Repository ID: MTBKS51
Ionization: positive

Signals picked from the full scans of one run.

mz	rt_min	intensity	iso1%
158.963	1.49	4.7e1	-
664.112	1.51	9.7e1	-
415.965	1.53	4.3e1	-
1023.151	1.54	7.9e1	54
320.040	1.54	6.7e1	-
315.992	1.54	3.3e1	-
397.991	1.55	7.4e1	-
336.005	1.55	4.2e1	-
454.991	1.55	3.5e1	-
810.968	1.56	4.1e1	-
695.048	1.56	5.0e1	-
1022.114	1.57	4.6e1	-
415.959	1.57	4.3e1	-
366.985	1.57	3.0e1	-
790.015	1.58	3.8e1	-
145.050	1.58	3.7e1	-
262.072	1.59	3.0e1	-
576.013	1.60	1.2e2	-
397.995	1.60	1.0e2	-
695.037	1.60	5.7e1	-
889.011	1.60	4.8e1	36
412.956	1.60	3.5e1	-
998.172	1.61	5.5e1	-
450.022	1.61	4.1e1	-
998.154	1.62	7.9e1	54
694.042	1.62	5.7e1	-
661.099	1.62	5.2e1	-
889.029	1.62	4.7e1	-
663.080	1.62	1.1e2	30
1053.076	1.62	8.2e1	-
692.035	1.62	7.7e1	-
679.075	1.62	4.9e1	-
1051.090	1.62	4.5e1	-
567.051	1.62	4.4e1	-
918.202	1.62	3.4e1	-
626.004	1.62	3.3e1	-
1102.085	1.63	5.4e1	-
678.083	1.63	4.9e1	-
1022.128	1.64	5.2e1	67
302.067	1.64	5.0e1	-
646.998	1.64	4.2e1	-
1055.098	1.64	3.8e1	-
809.057	1.64	3.2e1	-
721.075	1.64	3.2e1	-
1051.074	1.65	3.6e1	-
972.198	1.65	3.6e1	-
1104.069	1.65	3.1e1	-
304.044	1.67	1.0e2	-
413.962	1.68	8.1e1	-
810.961	1.69	3.0e1	-
130.050	1.71	1.2e2	-
228.968	1.73	3.9e1	-
164.075	1.73	3.4e1	-
256.128	1.73	3.8e1	-
502.121	1.77	4.4e1	-
270.099	1.79	3.4e1	-
173.140	1.83	7.9e1	-
408.108	1.84	3.5e1	-
322.105	1.85	4.3e1	-
482.106	1.88	5.5e1	-
298.566	1.88	4.9e1	-
241.154	1.88	3.9e1	-
355.075	1.89	1.2e2	-
312.130	1.89	9.9e1	-
136.077	1.89	6.8e1	-
538.127	1.89	6.0e1	34
275.564	1.89	3.2e1	-
123.046	1.89	3.2e1	-
320.088	1.89	6.1e1	-
147.045	1.89	3.8e1	-
166.070	1.91	6.8e1	-
170.045	1.93	5.5e1	-
265.087	1.97	5.9e1	-
241.154	1.98	3.9e1	-
176.040	1.99	3.5e1	-
138.091	2.00	9.9e1	-
122.069	2.00	5.9e1	-
307.086	2.01	6.3e1	-
412.159	2.02	6.8e1	21
143.035	2.03	3.3e1	-
137.065	2.04	3.1e1	-
116.071	2.05	5.5e1	-
180.068	2.05	3.2e1	13
149.046	2.05	3.2e1	-
392.112	2.06	5.5e1	-
133.106	2.06	4.9e1	-
613.187	2.08	3.7e1	-
307.079	2.11	4.2e1	-
186.959	2.14	4.7e1	-
141.960	2.17	1.2e2	-
229.155	2.17	4.3e1	-
124.040	2.19	1.0e2	-
361.141	2.22	3.0e1	-
282.155	2.24	8.5e1	-
319.045	2.24	7.2e1	-
318.044	2.24	6.2e1	-
303.084	2.24	5.7e1	-
145.052	2.24	4.4e1	-
287.109	2.24	3.5e1	-
692.102	2.24	3.2e1	-
427.983	2.25	3.7e1	-
132.049	2.26	8.0e1	-
347.013	2.26	4.9e1	-
229.108	2.27	5.6e1	-
233.985	2.27	4.9e1	-
582.155	2.27	4.8e1	-
323.064	2.28	3.7e1	-
356.022	2.30	4.6e1	-
286.142	2.33	3.8e1	-
102.017	2.33	3.3e1	-
130.968	2.35	7.5e1	-
146.062	2.36	7.5e1	-
130.969	2.38	6.3e1	-
186.958	2.39	5.3e1	-
128.953	2.40	6.6e1	-
191.034	2.41	5.0e1	-
211.082	2.43	1.0e2	-
125.024	2.45	4.3e1	-
138.054	2.46	7.7e1	-
247.128	2.47	1.1e2	-
130.967	2.50	7.5e1	-
342.004	2.52	5.2e1	-
109.028	2.52	4.8e1	-
221.987	2.52	3.0e1	-
127.039	2.53	1.2e2	-
750.047	2.53	7.4e1	-
327.053	2.53	5.4e1	-
166.035	2.54	9.9e1	-
886.026	2.54	3.3e1	-
118.033	2.55	1.1e2	-
148.025	2.55	9.8e1	-
460.956	2.55	7.1e1	-
463.964	2.55	6.1e1	31
240.053	2.55	7.5e1	-
149.060	2.56	4.5e1	-
121.085	2.57	9.2e1	-
131.050	2.57	4.4e1	-
103.054	2.57	3.3e1	-
236.133	2.58	5.6e1	-
158.005	2.59	8.2e1	-
358.091	2.64	6.7e1	-
112.075	2.64	3.4e1	-
686.076	2.65	8.7e1	-
341.046	2.65	5.5e1	-
412.030	2.65	4.5e1	-
342.119	2.65	3.3e1	-
590.060	2.66	6.7e1	-
195.122	2.66	6.0e1	-
400.078	2.66	3.3e1	-
162.053	2.67	3.2e1	-
220.118	2.71	1.2e2	-
182.973	2.71	3.5e1	-
282.976	2.74	6.5e1	-
228.050	2.75	3.4e1	-
158.003	2.79	1.0e2	-
283.078	2.82	6.6e1	-
299.054	2.82	6.0e1	-
174.971	2.82	5.5e1	-
188.110	2.83	1.1e2	-
238.094	2.83	1.0e2	-
534.027	2.83	5.5e1	-
453.056	2.83	4.1e1	-
355.117	2.87	5.4e1	-
285.995	2.98	5.1e1	-
102.014	3.03	4.8e1	-
130.064	3.03	4.6e1	-
130.009	3.04	5.6e1	-
186.956	3.04	6.0e1	-
298.097	3.06	1.2e2	-
102.016	3.09	4.3e1	-
268.104	3.11	7.3e1	-
191.111	3.11	3.0e1	-
130.968	3.12	8.0e1	9
393.146	3.13	4.7e1	41
334.037	3.15	7.3e1	-
128.952	3.20	7.0e1	13
102.012	3.20	4.2e1	-
189.074	3.24	8.6e1	-
209.094	3.24	3.4e1	-
146.061	3.24	3.0e1	-
484.070	3.26	3.4e1	-
269.099	3.26	6.9e1	-
195.064	3.27	3.4e1	-
111.021	3.28	4.1e1	-
732.274	3.30	3.1e1	-
307.170	3.30	3.1e1	-
1040.141	3.34	7.1e1	-
550.037	3.34	5.8e1	-
452.122	3.34	4.0e1	-
438.117	3.34	3.8e1	-
234.098	3.34	3.6e1	-
942.179	3.35	1.2e2	-
987.231	3.35	1.1e2	-
239.051	3.35	7.0e1	-
753.083	3.35	6.7e1	-
944.187	3.35	5.2e1	-
573.158	3.35	5.2e1	-
503.991	3.35	5.0e1	-
138.128	3.35	4.8e1	-
1011.194	3.35	4.1e1	-
1042.154	3.35	3.9e1	-
352.094	3.35	3.4e1	-
306.031	3.35	3.0e1	-
209.055	3.36	1.1e2	-
737.219	3.36	9.4e1	-
449.063	3.36	8.8e1	25
185.122	3.36	8.1e1	-
996.102	3.36	7.8e1	52
623.180	3.36	7.6e1	-
871.094	3.36	7.2e1	-
897.129	3.36	5.0e1	-
189.047	3.36	4.7e1	-
500.166	3.36	4.1e1	-
352.088	3.36	3.9e1	-
391.086	3.36	3.8e1	-
665.046	3.36	3.8e1	-
1185.280	3.36	3.8e1	-
174.037	3.36	3.3e1	-
1000.112	3.36	3.3e1	-
436.139	3.36	3.0e1	-
504.991	3.37	7.8e1	-
393.070	3.37	7.8e1	-
186.959	3.42	6.5e1	-
355.010	3.42	3.6e1	-
139.038	3.42	6.1e1	-
439.127	3.42	3.6e1	-
225.076	3.43	1.1e2	-
440.041	3.43	9.4e1	-
130.009	3.45	5.6e1	-
269.099	3.49	5.9e1	-
448.177	3.49	3.7e1	-
249.088	3.50	1.2e2	-
130.967	3.52	8.2e1	-
457.118	3.52	3.5e1	-
186.956	3.53	5.8e1	-
758.220	3.55	4.6e1	38
102.015	3.65	5.1e1	-
186.957	3.66	6.3e1	-
369.116	3.69	1.0e2	24
219.102	3.69	3.2e1	-
648.077	3.74	7.5e1	-
649.086	3.74	7.4e1	-
794.133	3.74	6.8e1	-
795.143	3.74	5.8e1	-
836.161	3.74	4.5e1	-
440.144	3.75	1.1e2	-
422.137	3.75	8.3e1	-
400.004	3.75	5.3e1	-
401.013	3.75	4.2e1	-
102.017	3.79	3.8e1	-
398.185	3.81	9.8e1	-
174.969	3.82	6.5e1	-
371.229	3.82	3.0e1	-
792.247	3.83	1.1e2	-
414.083	3.83	1.1e2	43
811.222	3.83	1.0e2	-
418.172	3.83	9.7e1	18
993.774	3.83	9.6e1	-
797.220	3.83	9.5e1	-
609.145	3.83	8.6e1	65
531.171	3.83	8.3e1	-
1212.298	3.83	8.0e1	-
1186.328	3.83	6.8e1	-
802.206	3.83	5.8e1	-
145.049	3.83	5.3e1	-
774.235	3.83	5.3e1	-
792.727	3.83	5.2e1	-
1060.256	3.83	5.1e1	-
163.061	3.83	4.3e1	-
675.130	3.83	4.2e1	-
388.253	3.83	4.2e1	-
662.111	3.83	3.5e1	-
666.120	3.84	1.2e2	68
773.246	3.84	1.2e2	-
378.025	3.84	1.1e2	-
993.252	3.84	8.8e1	86
602.093	3.84	8.4e1	-
599.157	3.84	7.2e1	44
432.184	3.84	7.0e1	-
415.081	3.84	6.7e1	39
349.069	3.84	4.3e1	-
426.094	3.84	3.7e1	-
379.035	3.85	3.0e1	-
919.121	3.86	1.1e2	-
385.111	3.86	3.9e1	-
595.170	3.87	1.1e2	-
403.119	3.87	4.7e1	-
452.035	3.88	8.5e1	-
423.083	3.88	7.3e1	-
401.122	3.88	6.2e1	-
308.112	3.88	6.0e1	-
431.112	3.88	4.2e1	-
531.998	3.88	3.1e1	-
877.201	3.89	4.7e1	-
428.176	3.90	3.5e1	-
175.115	3.91	3.8e1	-
377.161	3.92	6.8e1	-
452.117	3.92	4.8e1	-
373.118	3.97	5.3e1	-
174.970	3.97	3.7e1	-
432.187	3.97	9.3e1	-
797.214	3.97	9.2e1	-
791.286	3.97	6.8e1	-
667.121	3.97	5.8e1	-
798.230	3.97	4.1e1	-
223.062	3.97	3.3e1	-
449.101	3.98	6.0e1	-
369.112	3.98	4.3e1	-
563.080	3.98	3.3e1	-
387.195	4.00	5.1e1	-
1257.357	4.01	7.3e1	56
538.191	4.02	7.1e1	39
149.097	4.02	3.2e1	-
432.273	4.03	6.9e1	-
977.408	4.03	3.1e1	-
186.959	4.04	6.3e1	-
379.099	4.05	5.7e1	-
492.149	4.08	7.0e1	-
237.077	4.08	3.7e1	-
757.222	4.10	1.0e2	31
141.960	4.14	8.3e1	-
1375.352	4.15	4.0e1	-
698.626	4.16	5.9e1	96
1181.297	4.17	4.4e1	53
111.984	4.20	3.4e1	-
143.041	4.22	3.0e1	-
648.080	4.25	7.9e1	48
698.174	4.26	3.4e1	-
417.069	4.27	5.9e1	-
377.037	4.28	9.5e1	-
127.039	4.28	7.4e1	-
231.048	4.28	7.0e1	-
376.050	4.28	6.1e1	-
449.106	4.30	1.2e2	-
1361.371	4.31	4.2e1	-
237.191	4.34	8.3e1	-
154.990	4.34	3.3e1	-
353.173	4.34	3.1e1	-
741.226	4.35	6.4e1	-
207.139	4.37	6.7e1	-
151.078	4.38	3.1e1	-
186.957	4.39	6.8e1	-
369.190	4.39	5.4e1	21
189.126	4.39	4.5e1	-
351.171	4.39	3.1e1	-
109.066	4.40	3.0e1	-
512.201	4.43	5.9e1	-
111.984	4.44	3.4e1	-
130.066	4.46	9.7e1	13
240.069	4.46	8.8e1	-
402.123	4.46	7.2e1	-
536.001	4.46	6.8e1	-
455.035	4.46	6.3e1	-
452.031	4.46	5.0e1	-
534.995	4.46	3.6e1	-
453.041	4.46	3.3e1	-
118.032	4.46	7.6e1	-
161.082	4.46	4.3e1	-
423.064	4.47	4.9e1	-
206.054	4.47	4.5e1	-
219.058	4.47	3.7e1	-
412.218	4.48	4.8e1	-
815.333	4.48	3.8e1	-
441.116	4.55	8.6e1	25
165.128	4.55	6.9e1	-
827.317	4.55	5.1e1	-
411.154	4.55	5.0e1	-
797.355	4.55	3.5e1	-
425.159	4.55	3.2e1	-
167.106	4.55	3.1e1	-
107.085	4.56	3.1e1	-
189.126	4.57	4.9e1	-
186.959	4.59	7.1e1	-
1064.181	4.59	3.0e1	-
287.054	4.60	4.7e1	-
569.091	4.60	4.2e1	-
632.082	4.61	1.0e2	-
528.059	4.61	1.0e2	21
601.159	4.61	3.2e1	35
674.115	4.62	6.7e1	41
111.980	4.62	3.6e1	-
961.404	4.62	3.5e1	-
311.125	4.65	3.6e1	-
538.226	4.66	3.2e1	-
219.100	4.68	7.4e1	-
102.013	4.69	4.6e1	-
540.241	4.69	4.2e1	-
783.314	4.71	5.0e1	-
512.202	4.72	4.7e1	-
186.957	4.74	8.0e1	-
374.142	4.74	5.9e1	-
464.211	4.78	4.9e1	-
182.975	4.78	3.2e1	-
457.108	4.79	1.1e2	-
155.072	4.79	8.5e1	-
472.064	4.79	8.2e1	-
450.196	4.79	8.0e1	-
473.072	4.79	5.0e1	-
355.115	4.79	4.7e1	-
154.994	4.79	3.2e1	-
